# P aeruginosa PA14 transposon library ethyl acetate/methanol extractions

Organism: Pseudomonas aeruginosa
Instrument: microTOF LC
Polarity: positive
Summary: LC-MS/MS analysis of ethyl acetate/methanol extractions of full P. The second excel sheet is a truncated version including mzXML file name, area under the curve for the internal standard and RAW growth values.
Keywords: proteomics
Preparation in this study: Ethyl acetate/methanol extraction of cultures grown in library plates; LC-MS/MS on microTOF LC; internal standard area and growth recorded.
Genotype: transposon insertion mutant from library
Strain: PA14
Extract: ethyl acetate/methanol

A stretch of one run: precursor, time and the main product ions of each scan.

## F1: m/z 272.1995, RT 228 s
{"peak_mz": [159.0648, 172.0752, 173.0858, 175.0588, 183.0683, 184.0744, 185.0771, 186.0895, 188.0809, 199.0946, 236.0191, 243.1620, 270.1804, 272.1991], "rel": [127, 270, 82, 48, 49, 232, 104, 127, 50, 76, 69, 50, 272, 999]}

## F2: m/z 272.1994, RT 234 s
{"peak_mz": [145.0565, 146.0587, 156.0431, 159.0665, 170.0553, 172.0714, 173.0790, 184.0738, 185.0760, 186.0831, 187.0946, 198.0888, 270.1840, 272.1996], "rel": [31, 35, 31, 308, 37, 107, 100, 212, 85, 44, 32, 91, 263, 999]}

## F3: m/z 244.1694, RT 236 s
{"peak_mz": [147.0672, 159.0698, 160.0739, 168.0829, 170.0555, 172.0776, 173.0770, 175.0670, 184.0719, 185.0822, 186.0862, 188.0725, 242.1561, 244.1683], "rel": [66, 486, 70, 37, 30, 136, 33, 120, 153, 149, 38, 45, 184, 999]}

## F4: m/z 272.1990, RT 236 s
{"peak_mz": [144.0604, 146.0564, 159.0676, 160.0723, 168.0747, 170.0523, 172.0723, 184.0724, 185.0820, 186.0836, 198.0931, 270.1833, 270.3204, 272.2007], "rel": [52, 111, 218, 118, 55, 67, 174, 169, 173, 99, 59, 228, 58, 999]}

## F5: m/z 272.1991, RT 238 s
{"peak_mz": [145.0518, 146.0564, 159.0694, 160.0690, 168.0823, 172.0710, 175.0625, 184.0747, 185.0777, 186.0881, 198.0914, 199.0950, 270.1841, 272.2007], "rel": [36, 29, 225, 85, 49, 88, 30, 271, 33, 66, 63, 55, 244, 999]}

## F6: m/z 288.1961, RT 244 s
{"peak_mz": [158.0559, 159.0676, 160.0762, 162.0580, 172.0700, 175.0606, 184.0717, 185.0846, 186.0556, 198.0900, 199.0971, 212.1079, 286.1792, 288.1955], "rel": [86, 319, 145, 136, 151, 160, 280, 88, 160, 300, 121, 108, 582, 999]}

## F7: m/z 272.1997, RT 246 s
{"peak_mz": [105.8867, 159.0676, 160.0707, 168.0775, 172.0764, 173.0827, 184.0745, 185.0811, 186.0892, 187.1034, 198.0870, 199.0922, 270.1822, 272.2013], "rel": [35, 289, 92, 50, 189, 95, 319, 202, 90, 38, 93, 62, 302, 999]}

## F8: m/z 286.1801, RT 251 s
{"peak_mz": [146.0599, 159.0687, 162.0556, 172.0725, 174.0482, 175.0593, 183.0672, 184.0766, 185.0770, 186.0663, 198.0917, 212.1087, 226.1229, 256.1733], "rel": [295, 999, 304, 259, 160, 315, 245, 476, 417, 177, 689, 194, 146, 141]}

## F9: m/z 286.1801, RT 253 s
{"peak_mz": [130.0627, 158.0587, 159.0667, 162.0548, 172.0727, 175.0606, 176.0704, 183.0717, 184.0771, 186.0649, 198.0912, 199.0931, 212.1025, 286.1785], "rel": [169, 193, 528, 263, 434, 426, 175, 169, 445, 325, 590, 377, 242, 999]}

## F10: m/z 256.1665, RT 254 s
{"peak_mz": [118.0633, 136.9883, 146.0559, 159.0623, 172.0741, 175.0628, 176.0712, 185.0794, 186.0572, 187.0508, 189.0700, 200.1053, 201.0781, 210.0982], "rel": [146, 106, 335, 208, 102, 871, 168, 430, 999, 160, 109, 182, 193, 113]}

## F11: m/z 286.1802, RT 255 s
{"peak_mz": [158.0584, 159.0676, 162.0547, 168.0827, 172.0762, 175.0581, 183.0721, 184.0736, 185.0809, 186.0783, 198.0907, 212.1131, 240.1375, 286.1794], "rel": [291, 709, 274, 142, 173, 210, 135, 515, 224, 207, 772, 135, 139, 999]}

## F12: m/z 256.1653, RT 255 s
{"peak_mz": [118.0634, 146.0604, 147.0689, 148.0737, 159.0663, 172.0816, 173.0795, 175.0638, 176.0757, 184.0760, 185.0822, 186.0561, 188.0709, 212.0987], "rel": [129, 490, 285, 110, 650, 202, 251, 999, 104, 294, 236, 643, 239, 101]}

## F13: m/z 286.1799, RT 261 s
{"peak_mz": [158.0608, 159.0671, 160.0776, 162.0537, 172.0762, 175.0588, 183.0636, 184.0750, 185.0796, 186.0581, 198.0921, 212.1085, 226.1262, 286.1812], "rel": [145, 618, 103, 250, 190, 162, 165, 555, 136, 186, 459, 160, 114, 999]}

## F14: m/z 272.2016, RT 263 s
{"peak_mz": [130.0634, 158.0625, 159.0670, 160.0716, 168.0788, 172.0754, 173.0779, 175.0609, 184.0755, 185.0809, 186.0892, 198.0894, 270.1855, 272.2015], "rel": [15, 18, 471, 56, 26, 236, 45, 20, 247, 126, 44, 36, 361, 999]}

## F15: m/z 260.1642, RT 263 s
{"peak_mz": [130.0654, 146.0615, 147.0654, 175.0627, 176.0639, 183.0710, 186.0535, 187.0599, 188.0688, 200.0725, 201.0740, 202.0850, 258.1509, 260.1625], "rel": [27, 111, 157, 752, 65, 29, 491, 95, 208, 36, 34, 59, 296, 999]}

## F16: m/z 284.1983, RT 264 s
{"peak_mz": [146.0639, 158.0608, 159.0674, 160.0759, 162.0531, 172.0730, 175.0589, 183.0634, 184.0757, 188.0723, 198.0898, 199.1023, 226.1271, 284.1989], "rel": [170, 253, 870, 299, 200, 522, 389, 245, 681, 155, 999, 198, 165, 290]}

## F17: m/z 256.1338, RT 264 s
{"peak_mz": [146.0594, 147.0649, 158.0560, 174.0503, 175.0612, 186.0536, 187.1905, 188.0703, 189.0701, 200.0694, 201.0764, 202.0834, 212.0669, 240.1204], "rel": [80, 35, 41, 138, 342, 999, 39, 161, 35, 112, 141, 96, 36, 39]}

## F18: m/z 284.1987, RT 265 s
{"peak_mz": [158.0612, 159.0675, 160.0721, 172.0747, 174.0534, 175.0603, 183.0672, 184.0740, 185.0816, 186.0530, 198.0923, 212.1043, 240.1432, 284.1997], "rel": [218, 620, 281, 286, 281, 618, 439, 999, 297, 532, 939, 249, 223, 351]}

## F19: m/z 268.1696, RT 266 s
{"peak_mz": [158.0564, 159.0675, 160.0706, 168.0812, 169.0863, 172.0753, 173.0818, 184.0757, 185.0825, 186.0903, 187.0945, 198.0912, 199.1012, 210.0898], "rel": [40, 387, 27, 157, 20, 278, 46, 999, 390, 116, 31, 122, 24, 27]}

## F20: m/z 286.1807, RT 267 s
{"peak_mz": [158.0609, 159.0663, 162.0557, 172.0757, 175.0618, 183.0670, 184.0750, 185.0832, 186.0787, 188.0704, 198.0905, 212.1066, 240.1371, 286.1803], "rel": [145, 820, 195, 180, 129, 182, 519, 144, 124, 97, 682, 145, 82, 999]}

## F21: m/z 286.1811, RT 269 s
{"peak_mz": [158.0582, 159.0678, 160.0730, 162.0524, 172.0741, 175.0633, 176.0690, 183.0691, 184.0752, 185.0806, 186.0657, 198.0905, 212.1039, 286.1799], "rel": [126, 611, 99, 180, 201, 259, 79, 107, 417, 149, 123, 526, 84, 999]}

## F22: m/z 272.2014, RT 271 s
{"peak_mz": [146.0598, 159.0679, 160.0702, 168.0774, 172.0750, 173.0788, 175.0612, 184.0750, 185.0825, 186.0879, 188.0691, 198.0897, 270.1858, 272.2011], "rel": [12, 387, 46, 33, 225, 32, 46, 325, 148, 52, 12, 25, 356, 999]}

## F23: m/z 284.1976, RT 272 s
{"peak_mz": [146.0564, 159.0651, 160.0739, 172.0737, 175.0623, 184.0758, 185.0836, 186.0553, 188.0677, 198.0891, 200.0737, 210.0894, 240.1366, 284.1993], "rel": [106, 430, 152, 394, 114, 169, 108, 311, 131, 645, 113, 102, 84, 999]}

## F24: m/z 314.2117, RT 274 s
{"peak_mz": [98.9723, 158.0613, 159.0655, 170.9044, 176.0701, 184.0748, 186.0761, 201.1057, 203.0175, 216.1024, 226.1017, 296.2103, 312.1963, 314.2082], "rel": [125, 206, 161, 92, 114, 261, 103, 103, 97, 167, 97, 131, 120, 999]}

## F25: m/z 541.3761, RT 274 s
{"peak_mz": [172.0647, 184.0730, 185.0705, 209.0744, 233.0132, 270.1841, 271.1906, 272.1999, 273.2065, 304.8852, 341.1284, 397.2672, 445.2072, 461.7117], "rel": [21, 28, 28, 25, 21, 798, 177, 999, 127, 23, 23, 26, 30, 32]}

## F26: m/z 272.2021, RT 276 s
{"peak_mz": [158.0622, 159.0680, 160.0715, 168.0796, 172.0760, 173.0801, 175.0628, 184.0752, 185.0812, 186.0891, 198.0894, 270.1861, 272.2023], "rel": [9, 388, 38, 20, 162, 39, 10, 159, 70, 32, 10, 214, 999]}

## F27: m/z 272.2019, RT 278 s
{"peak_mz": [147.0671, 159.0672, 160.0715, 168.0813, 172.0753, 173.0812, 175.0638, 184.0748, 185.0806, 186.0868, 187.0889, 198.0887, 270.1854, 272.2011], "rel": [7, 313, 32, 14, 150, 22, 39, 109, 44, 25, 7, 12, 139, 999]}

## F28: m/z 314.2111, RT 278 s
{"peak_mz": [132.0428, 159.0676, 160.0713, 162.0513, 172.0765, 174.0563, 175.0620, 176.0673, 184.0761, 185.0810, 186.0850, 196.0754, 296.1936, 314.2116], "rel": [167, 481, 348, 229, 276, 162, 389, 265, 505, 214, 162, 219, 196, 999]}

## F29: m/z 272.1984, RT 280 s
{"peak_mz": [130.0655, 158.0641, 159.0670, 160.0689, 172.0756, 175.0595, 184.0748, 185.0788, 186.0600, 188.0710, 200.0674, 237.0684, 270.1860, 272.1987], "rel": [35, 28, 483, 83, 228, 64, 252, 91, 83, 38, 41, 29, 340, 999]}

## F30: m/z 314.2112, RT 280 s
{"peak_mz": [158.0518, 159.0657, 160.0741, 162.0537, 172.0756, 173.0768, 175.0608, 176.0665, 184.0759, 188.0701, 199.0957, 210.0893, 296.2022, 314.2111], "rel": [129, 589, 181, 297, 398, 141, 178, 123, 353, 134, 120, 103, 111, 999]}
